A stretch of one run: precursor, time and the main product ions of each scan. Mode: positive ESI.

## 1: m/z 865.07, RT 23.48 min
strong (>10%): [334.67 / 348.58 / 351.88 / 362.85 / 366.32 / 379.69 / 380.49 / 474.93 / 491.68 / 492.54 / 505.70 / 506.51]
weak (<10%): [394.61 / 474.16 / 479.73 / 483.70 / 503.51 / 504.48 / 553.11 / 565.39 / 764.41 / 846.01]

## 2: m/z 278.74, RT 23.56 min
strong (>10%): [120.69 / 148.92 / 166.03 / 166.64 / 180.70 / 204.73 / 260.75]
weak (<10%): [112.68 / 182.74]

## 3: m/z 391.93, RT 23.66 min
strong (>10%): [149.00 / 166.73 / 260.41 / 278.70]
weak (<10%): [112.42 / 148.38 / 162.99 / 180.68]

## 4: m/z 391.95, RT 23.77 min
strong (>10%): [149.00 / 166.76 / 260.53 / 278.76]
weak (<10%): [112.79 / 150.03 / 163.01 / 165.97 / 180.69 / 259.90 / 278.01]

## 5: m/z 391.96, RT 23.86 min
strong (>10%): [148.99 / 166.74 / 260.53 / 278.71]
weak (<10%): [112.66 / 163.16 / 180.68 / 259.56]

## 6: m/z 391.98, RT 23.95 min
strong (>10%): [148.96 / 166.76 / 260.43 / 278.72]
weak (<10%): [112.74 / 149.80 / 163.05 / 180.68]

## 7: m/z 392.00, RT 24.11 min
strong (>10%): [148.99 / 166.74 / 260.32 / 278.70]
weak (<10%): [112.52 / 162.96 / 180.69]

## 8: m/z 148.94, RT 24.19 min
strong (>10%): [116.04 / 116.72 / 129.87]
weak (<10%): [87.01 / 98.32 / 101.77 / 102.68 / 120.65 / 130.68 / 134.52]

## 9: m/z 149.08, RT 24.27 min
strong (>10%): [116.56 / 120.78 / 130.14 / 134.13 / 134.75]
weak (<10%): [83.86 / 135.81 / 149.15]

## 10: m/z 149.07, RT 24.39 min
strong (>10%): [85.17 / 116.55 / 134.42 / 148.68]
weak (<10%): [101.69 / 109.69 / 118.94 / 120.94 / 129.33]

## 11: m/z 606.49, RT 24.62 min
strong (>10%): [313.78 / 369.17 / 370.27 / 425.94 / 426.82 / 437.19 / 482.93 / 493.50 / 549.64 / 595.00 / 596.00]
weak (<10%): [250.64 / 278.66 / 307.20 / 352.67 / 353.64 / 418.72 / 424.94 / 433.18 / 484.04 / 494.53 / 513.81]

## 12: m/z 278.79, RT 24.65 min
strong (>10%): [148.80 / 166.77 / 180.70]
weak (<10%): [168.68 / 200.90 / 278.94]

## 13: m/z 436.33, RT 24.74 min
strong (>10%): [379.76 / 390.88 / 417.11]
weak (<10%): [126.69 / 158.56 / 320.60 / 380.90 / 423.98]

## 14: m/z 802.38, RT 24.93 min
strong (>10%): [219.44 / 672.91 / 716.79 / 729.55 / 755.48]
weak (<10%): [690.18 / 769.37]

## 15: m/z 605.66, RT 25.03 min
strong (>10%): [306.56 / 313.52 / 362.51 / 370.94 / 385.18 / 410.16 / 425.75 / 478.24 / 482.80 / 493.14 / 549.38 / 595.03 / 595.94]
weak (<10%): [194.65 / 369.86 / 381.53 / 418.14 / 437.25 / 441.38 / 483.87 / 494.56 / 514.11]

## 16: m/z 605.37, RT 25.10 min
strong (>10%): [369.68 / 425.73 / 478.28 / 493.05 / 549.26 / 595.01 / 595.86]
weak (<10%): [250.59 / 306.17 / 313.54 / 326.30 / 334.73 / 362.31 / 370.87 / 373.91 / 380.94 / 410.45 / 418.60 / 440.18 / 462.17 / 463.90 / 482.94]

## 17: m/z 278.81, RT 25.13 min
strong (>10%): [148.88 / 166.67]
weak (<10%): [159.77 / 180.77 / 232.66 / 260.30 / 260.91 / 263.05 / 274.83]

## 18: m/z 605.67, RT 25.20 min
strong (>10%): [313.56 / 425.57 / 482.98 / 493.16 / 549.28 / 595.07 / 596.02]
weak (<10%): [306.21 / 334.91 / 354.35 / 360.85 / 361.87 / 369.92 / 380.92 / 409.88 / 418.16 / 436.96 / 464.18 / 484.06 / 492.27 / 494.16 / 509.13]

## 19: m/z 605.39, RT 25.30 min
strong (>10%): [369.61 / 425.44 / 483.13 / 493.00 / 514.21 / 549.28 / 594.99 / 595.91]
weak (<10%): [282.28 / 306.26 / 322.45 / 354.11 / 365.97 / 410.26 / 418.95 / 463.90 / 464.76 / 478.29 / 483.77 / 493.68 / 576.31 / 594.36]

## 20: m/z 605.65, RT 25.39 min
strong (>10%): [313.92 / 362.65 / 369.80 / 425.79 / 482.88 / 493.08 / 549.20 / 595.00]
weak (<10%): [257.49 / 278.80 / 312.87 / 368.33 / 380.84 / 410.03 / 418.19 / 430.43 / 437.54 / 441.12 / 464.21 / 514.45 / 550.09 / 596.17]

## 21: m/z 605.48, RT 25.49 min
strong (>10%): [369.77 / 425.45 / 482.88 / 492.95 / 549.18 / 594.99 / 596.10]
weak (<10%): [306.24 / 313.47 / 368.77 / 370.94 / 386.94 / 410.09 / 436.94 / 447.14 / 463.28 / 477.79 / 483.86 / 493.56 / 496.40 / 514.37 / 605.25]

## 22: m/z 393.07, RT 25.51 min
strong (>10%): [148.97 / 149.99 / 166.70 / 167.75 / 260.65 / 261.47 / 278.74 / 279.79 / 280.81]
weak (<10%): [112.64 / 113.88 / 150.92 / 163.06 / 168.72 / 259.75 / 374.24]

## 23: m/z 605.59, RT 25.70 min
strong (>10%): [313.50 / 369.72 / 425.68 / 482.88 / 493.11 / 549.29 / 594.97 / 596.12]
weak (<10%): [257.37 / 278.68 / 307.21 / 365.71 / 384.54 / 418.19 / 432.50 / 441.37 / 464.26 / 465.36 / 477.20 / 478.41 / 514.57 / 605.29]

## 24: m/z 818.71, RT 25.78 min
strong (>10%): [431.44 / 460.46 / 504.20 / 535.35 / 562.99 / 578.81 / 660.97 / 702.25 / 724.27 / 730.45 / 738.22 / 760.29 / 786.20 / 802.94]
weak (<10%): [745.24 / 757.71 / 800.43]

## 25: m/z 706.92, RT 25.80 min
strong (>10%): [303.81 / 315.85 / 320.21 / 328.84 / 334.68 / 338.80 / 347.81 / 351.31 / 354.26 / 425.71 / 516.48 / 526.89 / 539.32 / 575.80 / 576.54 / 594.89 / 626.52 / 670.90 / 676.01 / 692.65 / 694.96 / 707.31]

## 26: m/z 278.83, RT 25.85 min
strong (>10%): [148.93 / 166.70 / 204.62]
weak (<10%): [112.20 / 189.16 / 242.61 / 267.00]

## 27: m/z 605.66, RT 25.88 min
strong (>10%): [313.32 / 369.56 / 410.37 / 425.56 / 482.94 / 493.18 / 549.12 / 595.01 / 596.05]
weak (<10%): [257.78 / 278.72 / 366.74 / 370.66 / 384.20 / 418.67 / 426.36 / 437.12 / 464.24 / 478.26 / 505.90 / 514.73 / 549.78]

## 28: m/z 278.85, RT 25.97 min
strong (>10%): [112.43 / 149.09 / 166.64 / 250.77 / 268.55]
weak (<10%): [178.86 / 242.40]

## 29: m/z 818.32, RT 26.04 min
strong (>10%): [351.77 / 445.61 / 474.98 / 506.35 / 507.39 / 530.97 / 622.84 / 631.36 / 636.02 / 674.14 / 685.49 / 704.87 / 721.97 / 753.25 / 799.91 / 816.69]
weak (<10%): [467.03 / 486.45 / 492.56 / 800.54]

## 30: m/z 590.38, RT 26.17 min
strong (>10%): [250.37 / 257.80 / 352.59 / 394.98 / 477.99 / 496.38 / 500.77 / 539.66 / 558.04 / 590.65]
weak (<10%): [342.17 / 536.21]

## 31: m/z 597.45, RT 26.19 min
strong (>10%): [200.76 / 242.39 / 249.33 / 290.59 / 298.37 / 305.82 / 336.56 / 361.62 / 372.39 / 385.49 / 386.33 / 400.67 / 410.35 / 417.62 / 440.10 / 448.72 / 466.75 / 480.53 / 484.83 / 498.24 / 578.93 / 595.80]

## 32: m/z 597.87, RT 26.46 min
strong (>10%): [178.93 / 193.70 / 242.69 / 278.78 / 305.23 / 306.39 / 355.06 / 361.57 / 372.16 / 380.27 / 417.55 / 467.02 / 468.98 / 480.79 / 482.04 / 485.57 / 498.64 / 499.44 / 501.25 / 541.46 / 578.92 / 580.02]

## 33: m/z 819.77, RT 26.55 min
strong (>10%): [283.17 / 379.91 / 429.07 / 456.83 / 465.26 / 508.61 / 514.30 / 587.25 / 638.23 / 639.44 / 687.32 / 735.01 / 738.91 / 757.60 / 773.31 / 776.33 / 784.21 / 787.97 / 790.20]
weak (<10%): [663.63 / 775.16]

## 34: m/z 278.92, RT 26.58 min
strong (>10%): [148.99 / 166.61 / 204.63 / 273.23]
weak (<10%): [112.69 / 162.96 / 180.54 / 190.87]

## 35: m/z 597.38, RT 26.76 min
strong (>10%): [186.68 / 249.53 / 297.69 / 305.81 / 354.01 / 354.87 / 361.76 / 371.33 / 386.41 / 387.13 / 417.54 / 466.86 / 467.89 / 480.49 / 483.87 / 491.22 / 497.93 / 541.21 / 579.07 / 580.19 / 592.68 / 594.90]

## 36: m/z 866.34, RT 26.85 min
strong (>10%): [334.55 / 475.02 / 489.13 / 491.90 / 505.28 / 506.36]
weak (<10%): [316.97 / 333.38 / 348.83 / 352.58 / 362.83 / 366.55 / 380.45 / 394.57 / 474.40 / 476.23 / 490.19 / 490.96 / 492.67 / 504.01 / 507.46 / 707.12]

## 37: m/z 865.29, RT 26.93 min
strong (>10%): [334.55 / 348.76 / 352.16 / 474.88 / 490.84 / 491.98 / 505.70 / 506.53 / 676.90]
weak (<10%): [290.50 / 300.08 / 308.32 / 316.45 / 347.90 / 362.78 / 365.65 / 366.56 / 372.51 / 485.43 / 486.55 / 505.01 / 861.37]

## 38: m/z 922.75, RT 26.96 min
strong (>10%): [294.77 / 355.04 / 370.59 / 407.21 / 503.82 / 507.27 / 562.69 / 574.65 / 593.09 / 607.41 / 631.32 / 638.99 / 649.26 / 748.20 / 777.35 / 779.15 / 787.76 / 788.92 / 869.33 / 887.63 / 903.94 / 921.20]

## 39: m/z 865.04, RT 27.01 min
strong (>10%): [334.58 / 343.04 / 348.82 / 350.75 / 366.30 / 475.03 / 478.84 / 486.39 / 491.42 / 492.08 / 505.79 / 696.78 / 709.96 / 735.48 / 761.80 / 766.97 / 846.65 / 863.28]
weak (<10%): [339.28 / 506.39 / 818.73]

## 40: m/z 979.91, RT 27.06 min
strong (>10%): [618.56 / 878.69 / 979.67]
weak (<10%): [354.63 / 423.90 / 737.31 / 885.44 / 908.37 / 926.30 / 938.38 / 943.42 / 963.42]

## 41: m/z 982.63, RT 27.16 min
strong (>10%): [280.96 / 281.92 / 283.79 / 299.33 / 357.64 / 359.65 / 360.52 / 370.04 / 383.24 / 416.89 / 428.95 / 429.77 / 430.91 / 502.89 / 503.66 / 504.86 / 591.15 / 649.89 / 685.14 / 897.10 / 947.12 / 965.06]

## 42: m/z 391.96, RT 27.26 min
strong (>10%): [148.99 / 166.75 / 260.43 / 278.75]
weak (<10%): [112.65 / 162.83 / 165.85 / 180.68 / 259.27]

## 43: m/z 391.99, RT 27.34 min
strong (>10%): [148.97 / 166.75 / 260.57 / 278.71]
weak (<10%): [112.61 / 149.96 / 163.03 / 180.64 / 279.57]

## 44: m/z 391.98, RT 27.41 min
strong (>10%): [149.00 / 166.73 / 260.43 / 278.78]
weak (<10%): [112.65 / 162.90 / 180.71 / 259.23 / 278.09 / 279.67]

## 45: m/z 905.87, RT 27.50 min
strong (>10%): [273.26 / 298.41 / 312.56 / 324.79 / 340.62 / 354.85 / 358.35 / 428.81 / 502.91 / 515.04 / 532.60 / 577.20 / 595.21 / 605.66 / 631.23 / 743.30 / 861.00 / 869.22 / 873.35 / 887.20]
weak (<10%): [365.08 / 414.62]

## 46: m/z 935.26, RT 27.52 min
strong (>10%): [348.83 / 543.73 / 572.10 / 573.09 / 574.51 / 576.18 / 588.51 / 590.61 / 631.23 / 636.22 / 643.23 / 654.23 / 664.18 / 738.31 / 743.53 / 803.97 / 806.50 / 812.22 / 871.00 / 889.90 / 898.43 / 918.22]

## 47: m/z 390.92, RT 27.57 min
strong (>10%): [148.99 / 166.73 / 260.40 / 278.72]
weak (<10%): [112.69 / 163.00 / 180.69]

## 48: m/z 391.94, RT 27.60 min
strong (>10%): [148.98 / 166.74 / 260.58 / 278.74]
weak (<10%): [112.65 / 149.67 / 162.94 / 180.64 / 259.90 / 277.84]

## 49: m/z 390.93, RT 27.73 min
strong (>10%): [148.99 / 166.73 / 260.31 / 278.74]
weak (<10%): [112.73 / 162.97 / 180.84]

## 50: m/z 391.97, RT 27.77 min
strong (>10%): [148.99 / 166.76 / 260.39 / 278.70]
weak (<10%): [112.45 / 150.08 / 163.02 / 180.73 / 277.82]

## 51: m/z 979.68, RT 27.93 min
strong (>10%): [280.93 / 298.20 / 316.91 / 325.16 / 327.00 / 344.49 / 354.83 / 358.55 / 403.68 / 414.73 / 428.83 / 461.18 / 502.83 / 575.40 / 593.12 / 635.22]
weak (<10%): [312.92 / 459.77 / 540.42 / 551.21 / 589.61 / 979.50]

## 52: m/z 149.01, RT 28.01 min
strong (>10%): [72.91 / 86.99 / 116.61 / 121.01 / 148.76]
weak (<10%): [129.39 / 133.58]

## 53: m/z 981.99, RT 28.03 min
strong (>10%): [280.94 / 282.64 / 298.73 / 299.50 / 300.54 / 312.82 / 325.12 / 345.86 / 354.82 / 356.13 / 358.62 / 359.53 / 360.52 / 374.51 / 383.93 / 386.55 / 428.92 / 429.80 / 430.84 / 502.90 / 503.72 / 504.77]

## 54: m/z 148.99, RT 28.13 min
strong (>10%): [115.36 / 116.60 / 120.88 / 129.49 / 134.61 / 148.91]

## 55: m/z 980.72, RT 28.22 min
strong (>10%): [280.91 / 297.49 / 298.56 / 325.97 / 340.60 / 342.00 / 344.47 / 346.56 / 354.83 / 356.13 / 359.02 / 359.73 / 389.24 / 428.72 / 429.92 / 461.02 / 502.72 / 503.87 / 682.23 / 928.54]
weak (<10%): [313.73 / 944.33]

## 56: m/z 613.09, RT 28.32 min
strong (>10%): [356.03 / 462.82 / 494.64 / 498.98 / 511.11 / 609.82]
weak (<10%): [386.75 / 506.45 / 522.78]

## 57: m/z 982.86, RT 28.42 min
strong (>10%): [280.96 / 298.26 / 300.60 / 325.14 / 341.98 / 344.41 / 345.26 / 354.86 / 356.80 / 357.52 / 359.74 / 361.61 / 416.93 / 417.93 / 428.78 / 429.84 / 430.69 / 431.66 / 502.71 / 504.81 / 505.44 / 969.60]

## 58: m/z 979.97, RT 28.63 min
strong (>10%): [280.86 / 298.55 / 325.03 / 341.42 / 344.72 / 354.89 / 358.55 / 372.15 / 400.71 / 414.80 / 428.81 / 502.69 / 770.32]
weak (<10%): [314.89 / 368.57 / 386.90 / 654.08]

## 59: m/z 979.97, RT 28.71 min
strong (>10%): [280.83 / 298.71 / 342.43 / 344.52 / 354.85 / 358.54 / 428.69 / 502.84 / 607.31]
weak (<10%): [297.66 / 325.17 / 340.83 / 357.81 / 368.69 / 414.87 / 631.36 / 650.68 / 962.51]

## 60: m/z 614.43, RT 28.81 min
strong (>10%): [220.78 / 238.71 / 298.38 / 362.26 / 386.91 / 391.26 / 417.82 / 419.21 / 437.03 / 437.81 / 456.83 / 463.09 / 463.91 / 498.69 / 499.87 / 518.55 / 558.12 / 569.05 / 570.06 / 575.04 / 576.20 / 610.79]

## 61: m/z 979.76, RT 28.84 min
strong (>10%): [298.33 / 327.03 / 354.90 / 358.64 / 372.82 / 414.89 / 428.22 / 428.85 / 502.92]
weak (<10%): [281.29 / 325.00 / 340.89 / 341.86 / 343.02 / 368.63 / 371.90 / 418.37 / 501.96 / 535.12 / 943.59 / 979.37]

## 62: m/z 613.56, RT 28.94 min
strong (>10%): [258.36 / 434.86 / 462.82 / 497.62 / 498.92 / 508.63 / 574.04 / 575.00]
weak (<10%): [357.80 / 417.74 / 419.06 / 436.51 / 446.74 / 448.84 / 460.51 / 480.62 / 500.33 / 523.06 / 529.19 / 567.17 / 591.73 / 609.42]

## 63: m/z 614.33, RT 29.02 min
strong (>10%): [259.72 / 265.55 / 349.77 / 361.86 / 377.50 / 386.24 / 387.46 / 390.87 / 418.65 / 436.79 / 456.91 / 463.04 / 464.08 / 497.93 / 498.99 / 500.19 / 518.15 / 558.14 / 568.93 / 575.21 / 576.18 / 610.69]

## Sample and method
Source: Pseudomonas aeruginosa
Acquired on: LCQ Advantage
Preparation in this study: Culture extracts fractionated into seven fractions (A-G), each run in triplicate; LC-MS/MS on an LCQ Advantage ion trap.
Run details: treatment: untreated; strain: PA14
Dataset: Biofilm inhibitor taurolithocholic acid alters colony morphology, specialized metabolism, and virulence of Pseudomonas aeruginosa
Tags: Bile acids, biofilms, taurolithocholic acid
